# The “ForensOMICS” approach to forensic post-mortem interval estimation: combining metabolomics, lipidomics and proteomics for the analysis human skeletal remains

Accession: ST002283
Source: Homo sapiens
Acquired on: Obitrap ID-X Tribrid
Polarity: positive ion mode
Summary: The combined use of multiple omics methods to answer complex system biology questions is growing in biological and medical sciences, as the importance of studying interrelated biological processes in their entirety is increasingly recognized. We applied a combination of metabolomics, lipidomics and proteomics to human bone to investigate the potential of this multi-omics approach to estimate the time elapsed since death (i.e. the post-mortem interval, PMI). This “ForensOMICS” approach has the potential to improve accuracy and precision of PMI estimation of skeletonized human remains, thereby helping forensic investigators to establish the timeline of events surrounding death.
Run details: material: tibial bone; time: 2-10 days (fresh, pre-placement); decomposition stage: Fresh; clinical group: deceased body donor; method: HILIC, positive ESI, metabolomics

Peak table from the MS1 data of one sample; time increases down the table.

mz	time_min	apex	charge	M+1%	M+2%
491.2755	3.99	4.2e4	-	-	-
237.0509	4.00	6.7e4	-	-	-
567.6942	4.00	6.6e4	-	-	-
198.1230	4.00	6.6e4	-	-	-
227.1018	4.00	4.9e4	-	-	-
429.2450	4.00	4.2e4	-	-	-
226.1178	4.01	1.8e5	-	-	-
266.1101	4.01	1.7e5	-	-	-
295.1366	4.01	6.0e4	-	-	-
494.3179	4.01	4.7e4	-	-	-
546.3509	4.02	5.4e4	-	-	-
393.2762	4.03	1.1e5	-	-	-
425.3099	4.03	7.3e4	-	-	-
764.5466	4.03	6.2e4	1	67	-
382.2079	4.03	5.9e4	-	-	-
131.0810	4.03	5.3e4	-	-	-
936.5647	4.03	4.4e4	-	-	-
138.0657	4.03	4.3e4	-	-	-
103.0992	4.04	1.3e5	-	-	-
282.1187	4.05	6.4e4	-	-	-
101.0591	4.07	1.6e5	-	-	-
203.1383	4.08	2.7e5	-	-	-
778.5447	4.08	1.0e5	-	-	-
622.1032	4.08	1.0e5	-	-	-
453.7836	4.08	7.2e4	-	-	-
274.1388	4.08	4.2e4	-	-	-
118.0857	4.09	2.9e5	-	-	-
483.3755	4.09	1.6e5	-	-	-
173.4593	4.09	1.5e5	-	-	-
159.5363	4.09	1.3e5	-	-	-
493.9831	4.09	1.2e5	-	-	-
555.3117	4.09	9.9e4	-	-	-
524.7066	4.09	9.5e4	-	-	-
469.3599	4.09	7.4e4	2	66	-
538.3434	4.09	6.4e4	-	-	-
540.4458	4.09	6.4e4	-	-	-
641.5376	4.09	4.8e4	-	-	-
564.0696	4.09	4.7e4	-	-	-
153.0630	4.10	1.9e5	-	-	-
158.0242	4.10	1.5e5	-	-	-
592.4179	4.10	1.5e5	-	-	-
479.3088	4.10	8.3e4	-	-	-
506.3913	4.10	8.0e4	-	-	-
119.0157	4.10	6.0e4	-	-	-
685.5640	4.10	5.5e4	-	-	-
289.2363	4.10	4.3e4	-	-	-
577.7423	4.11	1.6e5	-	-	-
533.7166	4.11	1.6e5	-	-	-
568.3984	4.11	1.1e5	-	-	-
800.5588	4.11	9.2e4	-	-	-
141.1130	4.11	9.0e4	-	-	-
749.0362	4.11	8.7e4	-	-	-
582.0356	4.11	7.5e4	-	-	-
793.0623	4.11	7.1e4	-	-	-
735.0205	4.11	6.1e4	-	-	-
690.9947	4.11	5.9e4	-	-	-
579.9265	4.12	2.8e5	-	-	-
114.0545	4.12	2.7e5	-	-	-
756.0306	4.12	2.6e5	-	-	-
160.6804	4.12	2.4e5	-	-	-
557.9133	4.12	2.3e5	-	-	-
159.5381	4.12	2.3e5	-	-	-
326.3772	4.12	2.1e5	-	-	-
491.3729	4.12	1.9e5	2	60	-
744.5812	4.12	1.0e5	-	-	-
583.0743	4.12	8.2e4	3	140	-
616.9580	4.12	8.2e4	-	-	-
822.5548	4.12	7.1e4	1	83	-
865.5936	4.12	6.5e4	-	-	-
112.0865	4.12	5.1e4	-	-	-
754.4729	4.12	4.6e4	-	-	-
563.0670	4.13	2.0e5	-	-	-
731.4566	4.13	1.7e5	-	-	-
552.6848	4.13	1.5e5	-	-	-
493.6490	4.13	1.5e5	-	-	-
621.7686	4.13	1.4e5	-	-	-
621.8934	4.13	1.4e5	2	38	-
592.7522	4.13	1.4e5	-	-	-
822.0704	4.13	1.3e5	-	-	-
528.4046	4.13	1.3e5	-	-	-
563.7357	4.13	1.2e5	-	-	-
602.4410	4.13	1.2e5	2	50	-
539.0485	4.13	1.2e5	3	76	-
143.0810	4.13	1.2e5	-	-	-
636.7782	4.13	1.1e5	-	-	-
577.3647	4.13	1.1e5	2	57	-
394.3518	4.13	1.1e5	-	-	-
489.3132	4.13	9.7e4	-	-	-
596.3763	4.13	9.1e4	3	73	-
534.3859	4.13	9.1e4	-	-	-
300.1545	4.13	8.4e4	-	-	-
445.2875	4.13	8.4e4	-	-	-
660.9842	4.13	8.3e4	-	-	-
570.4561	4.13	8.1e4	-	-	-
464.2980	4.13	7.8e4	-	-	-
553.0197	4.13	7.5e4	-	-	-
923.6356	4.13	7.4e4	2	109	-
597.7497	4.13	7.4e4	3	88	-
666.4667	4.13	7.2e4	-	-	-
452.3937	4.13	7.0e4	-	-	-
